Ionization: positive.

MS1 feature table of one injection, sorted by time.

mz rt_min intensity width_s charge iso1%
114.976 0.61 1.2e1 4 - -
118.940 0.62 1.9e1 2 - -
113.963 0.63 4.8e1 7 - -
143.957 0.63 3.0e1 5 - -
135.947 0.63 1.8e1 9 - -
158.959 0.63 5.0e1 5 - -
102.089 0.65 1.2e1 8 - -
142.959 0.66 1.5e1 6 - -
107.951 0.67 1.0e1 3 - -
146.166 0.68 3.0e1 6 - -
643.857 0.70 5.7e1 4 - -
244.871 0.70 4.2e1 4 - -
100.026 0.70 4.0e1 5 - -
556.850 0.70 3.7e1 4 - -
105.006 0.70 3.7e1 5 - -
610.885 0.70 3.1e1 3 - -
481.855 0.70 2.6e1 3 - -
151.947 0.70 1.7e1 3 - -
226.902 0.70 1.3e1 3 - -
868.895 0.70 1.1e1 3 - -
583.896 0.70 1.1e1 3 - -
303.886 0.70 8.1e0 3 - -
149.053 0.70 7.8e0 3 - -
673.831 0.71 4.9e1 3 - -
269.952 0.71 4.7e1 4 - -
301.901 0.71 4.6e1 4 - -
524.909 0.71 4.1e1 3 - -
300.901 0.71 3.8e1 4 - -
557.857 0.71 3.7e1 3 - -
127.025 0.71 3.6e1 4 - -
411.930 0.71 3.6e1 3 - -
445.831 0.71 3.1e1 3 - -
498.907 0.71 3.0e1 4 - -
525.908 0.71 2.9e1 4 - -
702.804 0.71 2.9e1 4 - -
285.896 0.71 2.7e1 3 - -
131.038 0.71 2.6e1 4 - -
529.865 0.71 2.1e1 4 - -
329.886 0.71 1.5e1 4 - -
157.029 0.71 1.3e1 3 - -
